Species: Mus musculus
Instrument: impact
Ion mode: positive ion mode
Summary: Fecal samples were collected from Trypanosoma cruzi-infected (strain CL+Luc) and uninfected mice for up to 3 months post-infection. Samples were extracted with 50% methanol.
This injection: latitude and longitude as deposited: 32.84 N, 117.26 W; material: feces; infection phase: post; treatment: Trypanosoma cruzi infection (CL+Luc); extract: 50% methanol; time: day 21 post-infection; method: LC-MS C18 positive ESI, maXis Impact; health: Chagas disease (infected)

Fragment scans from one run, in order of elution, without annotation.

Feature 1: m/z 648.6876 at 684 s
409.272:2.5  438.292:3.0  460.300:2.1  461.296:1.8  467.315:2.8
489.321:2.4  496.331:2.8  519.334:2.5  525.353:2.6  548.355:1.8
583.391:1.9  646.427:3.5  646.931:2.0  648.687:100.0

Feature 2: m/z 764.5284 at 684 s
380.246:3.4  409.268:5.1  438.290:6.5  447.294:4.4  467.312:5.2
496.331:5.4  525.353:5.1  554.369:4.3  621.420:3.3  737.504:4.6
744.848:12.5  745.180:12.8  745.515:10.1  764.527:100.0

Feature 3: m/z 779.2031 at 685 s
117.097:2.2  409.269:2.4  431.284:2.6  438.289:3.3  447.296:2.4
460.304:3.4  467.309:3.5  489.327:2.6  496.332:2.8  518.345:2.4
547.366:3.2  554.375:2.2  576.385:2.3  779.203:100.0

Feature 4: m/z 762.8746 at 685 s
438.290:23.2  447.293:18.3  467.311:26.0  496.332:25.0  525.352:19.3
554.374:18.9  737.502:19.0  744.845:41.6  745.178:49.9  745.515:26.3
759.521:73.9  759.858:100.0  760.190:75.5  760.524:36.0

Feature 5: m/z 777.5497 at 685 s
117.097:71.4  431.281:87.1  438.290:75.6  447.293:80.5  460.301:87.6
467.311:95.5  489.323:100.0  496.331:82.0  518.347:82.4  525.353:87.8
554.373:69.5  679.457:65.3  737.500:66.5  774.862:63.5

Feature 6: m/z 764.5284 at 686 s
117.097:3.8  380.249:3.6  409.268:5.4  438.291:6.3  467.311:6.5
467.814:3.7  496.334:6.5  525.351:4.0  679.460:4.0  737.502:3.7
744.846:7.3  745.182:9.0  745.513:5.8  764.529:100.0

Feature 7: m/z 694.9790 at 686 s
117.096:25.9  226.955:20.7  519.341:20.8  569.382:23.5  674.454:26.3
691.472:66.7  691.725:84.5  691.978:90.4  692.228:66.5  692.469:100.0
692.712:95.9  692.965:72.4  693.215:68.3  693.465:37.3

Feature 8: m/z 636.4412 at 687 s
90.983:21.3  158.968:28.5  226.956:100.0  380.247:19.4  409.269:26.9
467.305:30.5  496.325:27.5  525.357:21.8  526.351:22.5  555.369:22.1
584.387:21.7  633.928:31.0  634.177:26.2  634.435:58.4

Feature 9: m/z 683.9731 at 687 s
670.452:10.0  670.700:13.5  670.957:11.1  680.467:42.0  680.720:70.7
680.967:70.5  681.146:10.0  681.222:46.6  681.457:72.3  681.712:100.0
681.958:81.1  682.128:9.1  682.210:49.1  682.458:25.6

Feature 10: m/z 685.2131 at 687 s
446.286:3.6  475.311:3.4  497.321:3.1  562.369:3.3  670.450:4.1
670.694:2.8  681.453:4.6  681.706:17.3  681.961:13.2  682.211:11.2
682.461:7.1  682.708:3.0  683.456:3.3  685.211:100.0

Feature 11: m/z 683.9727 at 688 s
381.237:10.4  403.256:10.2  467.309:9.7  533.349:11.7  670.702:10.8
680.466:44.3  680.715:81.2  680.967:100.0  681.219:59.2  681.464:93.7
681.710:87.5  681.959:77.1  682.212:43.0  682.459:28.5

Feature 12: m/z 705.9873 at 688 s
117.097:20.7  175.139:30.8  226.955:95.0  496.332:18.9  685.466:100.0
685.712:44.2  685.966:37.5  702.480:20.4  702.737:24.8  702.986:30.4
703.228:24.7  703.479:25.3  703.725:24.7  704.470:48.6

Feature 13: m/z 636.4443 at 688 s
90.984:11.9  158.970:36.0  226.956:100.0  409.268:11.0  438.287:22.5
467.311:12.5  496.331:14.7  525.361:11.9  525.856:13.3  633.423:11.7
633.925:16.4  634.174:19.4  634.425:15.6  634.931:11.1

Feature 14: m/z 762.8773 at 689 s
380.249:58.8  389.254:55.0  409.269:69.2  438.290:86.4  447.296:64.4
467.311:100.0  496.331:89.8  496.833:48.3  505.337:49.2  525.350:77.8
554.370:59.9  679.463:59.6  737.504:87.5  759.857:49.0

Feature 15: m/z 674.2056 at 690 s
380.246:4.9  388.246:3.2  424.274:3.3  446.290:4.4  659.696:8.1
659.946:6.0  660.203:4.4  670.450:8.4  670.704:35.2  670.954:29.4
671.201:23.6  671.454:14.8  671.696:4.4  674.207:100.0

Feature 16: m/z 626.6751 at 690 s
90.981:2.0  158.970:2.3  216.928:1.8  226.955:3.9  388.245:2.4
417.270:2.0  438.297:1.6  447.290:2.7  475.304:2.1  496.338:1.9
497.339:2.0  621.417:2.4  623.680:2.5  626.674:100.0

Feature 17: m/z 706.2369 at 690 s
158.969:27.8  175.136:26.5  226.956:99.9  409.269:31.3  431.285:29.9
438.286:37.8  467.314:30.9  634.424:25.7  685.463:50.1  685.716:100.0
685.966:46.3  703.476:49.0  703.979:31.7  704.472:47.6

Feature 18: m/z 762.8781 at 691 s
389.255:63.9  409.271:86.7  438.291:97.1  447.295:82.5  467.311:94.2
467.813:55.6  496.332:96.3  496.834:52.6  505.337:60.6  525.354:100.0
554.376:63.7  621.418:60.5  679.462:58.2  737.504:79.5

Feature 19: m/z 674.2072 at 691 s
496.335:2.5  525.856:2.6  533.352:2.6  555.365:3.1  591.391:3.1
659.700:3.1  659.944:3.4  670.452:4.4  670.702:17.4  670.950:20.0
671.206:14.9  671.450:7.4  671.692:2.7  674.206:100.0

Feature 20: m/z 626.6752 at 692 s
158.969:2.9  226.958:3.8  373.247:1.7  380.247:2.1  380.748:1.8
409.267:2.5  438.290:3.0  496.834:1.9  505.346:3.0  554.383:2.2
554.878:1.9  591.391:2.1  623.423:3.2  626.675:100.0

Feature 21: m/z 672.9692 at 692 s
438.793:7.4  489.324:8.3  504.329:11.9  533.356:8.2  555.366:7.3
613.406:7.6  659.443:8.0  669.426:19.1  669.932:25.7  670.450:73.6
670.703:100.0  670.950:75.6  671.202:40.2  671.452:27.7

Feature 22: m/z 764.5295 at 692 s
380.250:2.8  409.270:3.8  438.291:4.8  438.793:2.7  447.295:3.1
467.312:5.3  467.813:2.7  496.333:4.4  496.835:2.5  525.354:4.9
554.372:3.1  679.460:3.0  737.503:3.4  764.530:100.0

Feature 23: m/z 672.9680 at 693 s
381.245:11.8  446.296:13.6  525.358:13.1  526.849:11.9  569.377:14.3
583.398:11.6  659.694:16.9  669.431:37.1  669.935:55.2  670.448:90.1
670.703:100.0  670.955:94.8  671.199:38.7  671.449:33.4

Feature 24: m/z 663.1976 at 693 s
226.956:6.5  417.267:3.1  496.331:4.4  504.328:3.8  627.419:3.1
648.684:5.2  648.937:3.8  659.442:5.5  659.697:38.2  659.948:45.3
660.196:34.6  660.448:21.3  660.704:3.3  663.200:100.0

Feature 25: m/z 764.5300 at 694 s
380.249:2.9  409.271:4.2  438.290:4.8  438.793:2.8  447.296:3.4
467.312:5.2  496.334:4.3  496.835:2.9  505.336:2.8  525.353:3.9
554.373:3.3  679.461:2.7  737.504:3.2  764.530:100.0

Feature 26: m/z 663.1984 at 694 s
158.969:5.1  226.957:6.8  475.312:4.1  525.357:4.4  562.375:5.2
648.688:8.8  659.455:4.4  659.696:37.3  659.948:38.2  660.196:28.6
660.447:11.6  660.685:4.1  660.938:4.2  663.200:100.0

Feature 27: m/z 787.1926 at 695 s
764.197:93.0  764.530:100.0  764.863:69.8  765.199:40.8  765.535:17.4
765.868:5.1  783.539:14.8  783.878:20.3  784.211:14.9  784.540:8.7
784.874:4.6  785.521:4.6

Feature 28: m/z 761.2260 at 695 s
380.249:44.7  389.253:41.3  409.269:75.9  438.291:96.2  438.791:43.3
447.296:57.9  467.311:100.0  467.813:42.9  496.334:82.8  505.336:43.2
525.355:61.1  554.375:58.9  679.460:49.7  737.504:55.3

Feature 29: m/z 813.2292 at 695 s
424.272:2.7  453.294:4.0  467.312:3.2  525.355:2.6  679.462:2.9
737.515:2.7  764.198:15.1  764.530:25.8  764.866:16.2  765.199:7.3
793.552:3.3  793.876:3.1  795.552:2.8  813.228:100.0

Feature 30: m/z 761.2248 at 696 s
380.249:53.3  389.253:46.7  409.271:72.3  438.290:100.0  438.795:46.9
447.295:61.6  467.311:90.5  467.812:51.8  496.333:84.7  496.835:49.5
525.355:69.9  554.375:56.0  679.462:46.8  737.502:66.1

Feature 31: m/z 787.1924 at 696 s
764.195:87.4  764.531:100.0  764.863:66.9  765.200:36.1  765.530:13.2
765.866:7.0  783.538:15.3  783.878:27.9  784.211:18.1  784.548:8.7
784.876:5.7  785.521:6.0

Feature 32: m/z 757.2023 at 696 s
175.138:63.6  380.249:60.8  409.270:77.9  438.292:85.8  447.293:71.4
467.312:94.8  496.333:100.0  505.337:58.0  525.353:76.4  554.375:58.1
679.461:59.1  737.500:61.2  754.757:70.1  755.010:70.0

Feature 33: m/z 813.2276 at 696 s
424.275:2.9  438.292:3.0  453.294:3.1  467.307:3.0  482.317:3.6
496.330:3.3  511.339:2.9  525.351:2.2  737.499:2.1  764.194:12.0
764.530:14.6  764.866:10.3  765.196:5.1  813.227:100.0

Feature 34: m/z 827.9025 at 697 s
117.098:2.6  175.136:2.8  475.310:2.9  504.331:2.6  525.354:3.0
533.346:3.4  554.369:2.4  591.391:2.5  764.192:3.8  764.531:6.9
764.863:3.5  778.871:3.1  779.207:3.2  827.903:100.0

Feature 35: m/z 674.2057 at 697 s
396.245:1.8  409.273:1.9  438.288:3.3  467.315:2.3  467.810:2.5
483.308:1.8  496.335:2.4  496.830:1.8  525.351:2.0  554.377:2.0
583.896:2.6  670.702:3.9  670.956:4.2  674.207:100.0

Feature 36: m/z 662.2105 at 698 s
226.959:13.1  388.246:9.9  438.293:13.9  461.291:9.9  475.315:10.1
496.337:13.3  511.335:10.0  569.382:11.8  648.943:10.7  659.443:57.8
659.696:100.0  659.947:79.3  660.198:28.9  660.449:18.1

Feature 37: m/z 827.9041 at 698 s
409.271:3.5  446.283:2.1  446.789:2.4  475.309:3.2  525.850:2.1
591.392:2.0  621.420:2.3  679.468:2.6  764.192:4.3  764.525:5.1
764.862:4.5  779.198:4.8  779.540:3.3  827.903:100.0

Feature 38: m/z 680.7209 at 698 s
380.247:17.1  389.244:17.8  409.267:18.6  438.289:15.9  467.317:22.7
496.335:22.2  583.400:15.2  662.951:20.0  663.198:32.8  663.448:18.9
663.705:15.9  677.409:44.2  678.413:29.8  680.721:100.0

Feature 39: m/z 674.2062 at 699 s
117.097:2.5  380.248:2.5  409.270:2.7  438.293:2.6  467.307:2.5
496.333:2.0  496.836:2.2  512.327:2.1  525.354:3.4  554.373:2.0
583.396:2.3  670.701:2.2  670.949:2.2  674.205:100.0

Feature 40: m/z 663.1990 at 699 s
117.096:2.3  226.955:3.6  409.268:2.5  424.283:2.2  432.273:1.8
438.290:2.4  453.299:2.3  467.308:1.9  606.408:2.3  659.696:5.5
659.948:4.7  660.202:3.6  661.460:2.2  663.200:100.0

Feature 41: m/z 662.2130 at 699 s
117.097:22.5  158.970:19.7  226.956:33.7  409.268:18.9  525.356:23.5
533.351:18.1  540.361:17.7  577.884:21.2  659.441:91.3  659.693:100.0
659.945:64.6  660.204:40.9  660.454:16.6  660.698:17.3

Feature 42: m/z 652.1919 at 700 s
175.140:2.9  438.292:2.8  554.374:3.0  637.686:2.9  648.437:7.2
648.690:39.0  648.781:3.2  648.941:35.2  649.190:22.5  649.438:16.6
649.693:5.0  649.926:5.5  650.428:8.5  652.193:100.0

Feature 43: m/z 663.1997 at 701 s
226.954:2.9  409.270:2.1  438.290:2.8  446.290:2.0  447.296:1.7
461.295:2.3  467.314:3.1  504.327:1.8  525.353:2.3  606.402:1.8
659.696:3.3  659.940:2.4  660.191:2.3  663.200:100.0

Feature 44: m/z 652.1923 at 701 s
226.955:2.8  381.239:2.6  439.281:2.4  637.694:2.4  648.427:2.4
648.690:21.0  648.943:18.0  649.097:2.6  649.189:18.5  649.431:10.3
649.678:2.9  649.925:2.7  650.425:4.5  652.193:100.0

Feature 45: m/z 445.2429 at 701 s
175.041:4.5  176.072:14.0  318.058:6.5  341.195:10.9  399.239:34.9
400.239:5.1  443.301:10.2  443.331:12.6  445.243:100.0

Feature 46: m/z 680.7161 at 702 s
389.248:13.2  409.269:17.6  438.294:23.0  447.290:12.5  467.308:13.4
525.861:12.2  662.948:34.4  663.203:46.4  663.456:30.6  663.705:14.9
677.412:35.9  677.957:13.7  678.417:32.6  680.718:100.0

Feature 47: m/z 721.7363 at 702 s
380.255:3.2  555.372:3.5  684.960:4.6  685.222:3.8  685.459:7.6
706.976:3.8  707.477:4.8  717.986:4.9  718.231:13.2  718.480:18.1
718.736:9.2  719.493:5.6  720.182:3.3  721.737:100.0

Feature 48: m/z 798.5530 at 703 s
117.097:2.9  226.954:2.9  233.181:2.5  389.253:2.3  409.274:2.8
431.282:3.0  467.312:3.7  496.334:3.8  554.375:2.8  737.504:2.3
778.871:7.0  779.204:8.6  779.538:5.7  798.554:100.0

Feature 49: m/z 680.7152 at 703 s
389.258:12.5  409.274:10.8  438.294:13.5  467.311:14.7  496.327:10.6
583.393:10.8  662.948:36.4  663.200:61.0  663.451:41.5  663.702:26.4
677.412:35.8  677.969:12.3  678.414:19.5  680.716:100.0

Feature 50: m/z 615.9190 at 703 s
87.053:11.9  176.070:9.3  226.955:6.4  343.226:6.6  573.359:7.7
612.408:31.8  612.915:22.8  613.421:14.7  613.885:7.0  614.402:7.4
615.921:100.0

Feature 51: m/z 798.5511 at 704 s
226.955:2.9  373.244:2.5  409.272:3.0  431.280:2.5  438.290:3.1
460.311:3.0  467.314:5.0  489.324:2.9  496.335:3.4  518.344:2.5
547.364:2.5  779.200:4.4  779.542:2.5  798.551:100.0

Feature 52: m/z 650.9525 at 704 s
409.272:17.5  438.285:19.0  447.303:16.2  467.313:18.4  496.327:16.5
540.358:27.2  613.410:17.5  647.439:56.8  648.107:19.9  648.437:99.2
648.689:100.0  648.936:79.2  649.193:36.1  649.434:33.9

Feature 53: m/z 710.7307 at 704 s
519.333:3.7  673.954:4.1  674.209:4.1  674.456:6.3  695.965:5.3
696.220:7.2  696.469:7.1  696.727:3.7  706.970:5.6  707.226:19.2
707.479:29.8  707.724:16.2  707.977:7.1  710.729:100.0

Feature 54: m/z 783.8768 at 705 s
117.098:4.3  409.268:4.3  438.292:6.0  467.312:7.2  496.331:5.3
525.356:6.4  764.196:28.7  764.530:37.4  764.862:24.8  765.197:10.0
779.875:4.3  780.212:5.6  780.533:5.1  783.879:100.0

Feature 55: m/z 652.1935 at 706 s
409.271:1.8  431.279:1.7  438.291:2.2  453.299:2.1  468.302:2.1
496.340:1.6  525.352:2.3  612.916:1.5  648.689:3.7  648.942:3.4
649.187:2.6  649.437:3.3  650.430:1.5  652.193:100.0

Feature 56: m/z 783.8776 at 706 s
380.250:3.6  409.269:4.9  438.292:6.6  447.296:3.7  467.314:4.4
496.334:5.7  525.356:5.5  554.374:3.9  737.502:4.1  764.194:23.6
764.531:25.6  764.862:14.5  765.200:5.7  783.878:100.0

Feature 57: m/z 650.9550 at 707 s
380.249:26.9  388.245:22.7  438.289:31.8  446.289:25.4  468.311:42.7
525.356:40.5  554.371:30.4  647.435:55.1  648.120:27.6  648.441:100.0
648.687:94.6  648.938:71.1  649.198:36.8  649.444:38.8

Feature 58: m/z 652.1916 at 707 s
409.268:2.9  410.263:1.8  438.287:1.9  439.280:2.0  447.295:2.0
467.310:2.6  489.326:1.7  496.328:1.9  526.345:1.8  554.366:1.7
583.393:1.5  648.940:2.0  649.422:1.6  652.193:100.0

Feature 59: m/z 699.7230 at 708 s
158.969:5.6  226.955:15.1  663.448:6.7  684.957:10.8  685.220:8.1
685.462:11.1  685.708:6.0  695.966:5.4  696.221:18.9  696.471:28.3
696.718:24.4  696.972:12.1  697.477:7.8  699.722:100.0

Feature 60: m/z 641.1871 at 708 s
230.990:3.1  438.293:3.8  467.304:2.9  496.332:3.0  533.356:3.8
583.394:3.2  583.895:3.0  617.408:5.0  626.675:2.8  637.687:11.3
637.932:9.5  638.184:10.2  638.430:2.8  641.187:100.0

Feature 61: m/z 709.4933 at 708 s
409.267:20.7  475.303:20.9  674.193:22.9  689.222:34.0  696.217:21.3
706.144:32.0  706.238:45.4  706.479:86.5  706.743:25.6  706.816:34.4
706.980:74.6  707.226:100.0  707.472:92.8  707.728:51.4

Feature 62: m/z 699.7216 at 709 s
226.957:11.0  663.199:4.2  663.441:3.5  680.467:3.3  680.968:3.6
684.957:7.6  685.214:6.3  685.460:9.7  695.973:5.4  696.218:16.5
696.474:24.9  696.724:15.7  696.973:7.0  699.724:100.0

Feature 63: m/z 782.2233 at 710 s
380.248:39.9  409.271:60.9  438.291:57.8  467.314:66.3  496.335:73.5
525.354:42.8  679.458:38.8  737.503:37.1  764.201:69.0  764.529:58.2
778.871:70.8  779.203:100.0  779.535:69.3  779.876:38.6

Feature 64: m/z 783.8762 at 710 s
380.251:2.8  409.269:4.9  438.291:6.0  467.311:6.4  496.330:4.3
496.833:3.3  525.353:3.5  554.378:4.1  583.393:2.8  737.501:3.1
764.193:4.5  764.529:4.4  764.865:3.4  783.876:100.0

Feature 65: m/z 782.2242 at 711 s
389.253:58.8  409.269:95.0  438.291:95.6  447.296:62.3  467.311:81.6
496.334:100.0  505.337:58.3  525.352:68.0  554.373:72.3  764.198:66.6
764.530:57.9  778.868:65.6  779.206:78.3  779.535:77.3

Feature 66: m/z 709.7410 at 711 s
403.262:28.6  621.413:29.4  628.412:30.0  689.222:33.1  706.143:31.9
706.237:39.8  706.483:100.0  706.731:48.1  706.988:41.2  707.153:38.7
707.223:71.2  707.471:87.2  707.736:29.4  707.976:27.7

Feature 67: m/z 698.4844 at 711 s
226.955:63.3  438.286:17.0  468.306:17.8  663.204:16.1  685.964:16.8
694.979:44.9  695.229:36.7  695.481:54.4  695.726:19.2  695.969:79.4
696.216:100.0  696.469:88.4  696.719:52.2  696.971:39.7

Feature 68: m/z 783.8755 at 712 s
380.249:2.6  409.269:4.3  438.290:4.6  447.295:2.7  467.310:5.6
496.334:5.6  496.832:2.6  525.353:4.6  554.378:3.1  621.417:2.6
679.459:2.6  737.504:3.8  764.532:3.0  783.876:100.0

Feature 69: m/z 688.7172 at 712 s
652.190:4.0  673.956:7.3  674.204:10.0  674.452:7.4  674.709:4.5
684.961:6.2  685.213:37.1  685.466:33.4  685.711:23.2  685.961:14.5
686.212:4.9  686.461:8.6  686.801:6.2  688.718:100.0

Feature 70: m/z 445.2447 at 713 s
175.038:9.2  176.072:11.9  341.193:9.7  399.238:37.5  400.248:6.9
443.306:14.6  443.339:20.9  445.242:100.0

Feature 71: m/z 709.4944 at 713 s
505.324:31.4  688.718:33.3  688.963:71.6  689.224:63.5  689.468:35.7
705.985:45.7  706.156:26.7  706.235:55.0  706.483:100.0  706.730:59.7
706.818:39.5  706.980:50.4  707.233:47.4  707.479:78.1

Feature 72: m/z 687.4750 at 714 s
446.289:7.2  453.301:6.8  540.355:8.5  562.368:6.7  673.955:11.4
674.205:19.7  674.462:12.7  674.710:8.8  684.696:6.9  684.960:75.3
685.210:97.9  685.463:100.0  685.712:53.5  685.964:29.5

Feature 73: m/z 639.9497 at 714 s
226.958:57.9  380.249:77.7  417.265:58.4  438.800:78.1  447.287:50.7
496.334:56.2  496.846:48.9  525.350:79.9  562.360:45.5  637.428:73.4
637.684:100.0  637.935:76.0  638.184:55.4  638.394:45.9

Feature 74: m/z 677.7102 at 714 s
467.307:4.5  662.956:12.4  663.196:16.1  663.448:16.4  663.703:4.6
673.956:18.6  674.206:100.0  674.454:82.3  674.710:66.7  674.959:27.9
675.213:17.0  675.452:10.9  675.948:8.8  677.708:65.0

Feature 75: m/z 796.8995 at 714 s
117.097:82.6  157.110:51.0  175.138:62.4  380.250:56.3  389.251:51.0
409.269:82.1  438.294:63.2  467.314:100.0  489.326:74.9  496.327:53.8
518.850:64.7  547.363:70.3  737.499:64.1  793.486:51.2

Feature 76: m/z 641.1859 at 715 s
388.245:1.7  409.266:2.1  424.273:1.3  446.289:1.5  463.302:1.4
467.310:1.7  475.310:1.7  496.335:1.8  533.853:1.7  562.378:1.5
563.374:1.4  637.413:1.9  637.938:1.4  641.185:100.0

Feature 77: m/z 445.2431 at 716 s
107.975:4.6  172.039:5.4  175.038:5.1  176.070:10.7  341.197:11.9
399.236:34.8  400.244:7.0  443.299:14.7  443.341:29.1  445.242:100.0

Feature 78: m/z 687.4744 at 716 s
380.250:11.1  482.314:13.1  490.328:11.0  540.355:13.0  569.376:12.0
613.403:11.4  673.953:11.5  674.195:15.0  679.443:11.5  684.962:59.3
685.208:100.0  685.458:79.8  685.717:61.5  685.971:21.3

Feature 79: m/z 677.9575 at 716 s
447.296:7.7  662.951:7.9  663.200:18.9  663.450:10.0  663.701:12.8
674.201:17.7  674.455:69.2  674.712:43.2  674.958:27.9  675.206:9.3
675.454:15.0  675.952:12.9  676.445:7.7  677.961:100.0

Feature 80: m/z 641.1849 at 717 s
359.229:1.4  388.756:1.4  409.271:2.0  438.289:2.2  453.294:1.4
467.310:1.6  467.815:1.5  496.332:1.7  504.330:1.4  525.348:2.2
554.373:1.4  563.371:1.7  583.392:1.8  641.186:100.0

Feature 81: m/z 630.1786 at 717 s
158.969:13.2  226.956:14.0  467.306:3.8  482.322:3.7  511.338:4.9
626.411:4.1  626.669:5.2  626.896:3.8  630.180:100.0

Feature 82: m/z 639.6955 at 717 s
351.227:43.2  388.246:48.9  417.259:46.8  438.292:42.8  467.314:42.5
496.333:78.2  504.329:52.9  525.857:39.3  533.854:41.4  540.355:44.3
554.379:39.6  563.374:46.4  617.908:38.9  637.426:100.0

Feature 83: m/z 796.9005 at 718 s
117.098:53.4  409.267:66.5  431.278:70.0  431.784:63.2  438.290:100.0
447.302:77.1  467.313:89.2  489.323:56.4  496.327:75.9  518.349:64.2
554.374:78.9  679.457:57.6  737.504:59.0  793.485:60.4

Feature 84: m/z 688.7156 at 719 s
453.300:2.2  496.331:1.9  562.372:2.0  577.376:1.8  599.396:2.0
674.210:1.8  684.954:2.3  685.217:3.3  685.467:4.3  685.716:3.2
686.455:3.9  686.797:2.4  687.138:3.5  688.716:100.0

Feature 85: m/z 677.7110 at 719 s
380.249:3.1  446.289:3.2  496.831:4.5  525.357:4.7  663.204:3.7
663.448:4.4  674.207:32.0  674.455:26.1  674.706:15.2  674.965:8.2
675.199:3.4  675.453:11.5  675.947:5.4  677.709:100.0

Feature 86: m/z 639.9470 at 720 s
117.096:60.2  380.247:53.5  389.256:48.9  402.258:49.4  409.266:71.8
417.267:58.1  417.769:51.9  438.293:79.7  467.311:100.0  475.305:52.7
475.812:64.3  554.877:50.6  562.357:51.9  637.438:75.5

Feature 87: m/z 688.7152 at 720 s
409.267:2.0  424.279:2.0  453.293:2.0  497.319:2.6  540.351:2.1
554.371:2.5  570.368:2.2  685.212:2.0  685.467:5.4  685.713:2.6
686.460:2.6  686.799:3.5  687.133:2.6  688.716:100.0

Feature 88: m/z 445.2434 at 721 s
175.042:5.2  176.070:10.5  341.195:10.1  399.239:25.4  400.241:11.0
443.295:15.2  443.341:20.5  445.243:100.0

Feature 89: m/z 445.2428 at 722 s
175.040:5.5  176.074:6.8  341.196:9.6  399.239:29.4  400.247:7.5
443.303:18.4  443.337:16.7  445.245:100.0

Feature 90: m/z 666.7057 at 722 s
158.970:6.5  226.957:13.0  540.359:3.6  613.409:3.6  651.943:6.3
652.197:10.3  662.945:8.5  663.200:54.2  663.448:51.2  663.702:40.1
663.951:23.6  664.203:5.6  664.451:4.1  666.702:100.0

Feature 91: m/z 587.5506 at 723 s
216.933:2.5  584.388:2.9  587.550:100.0
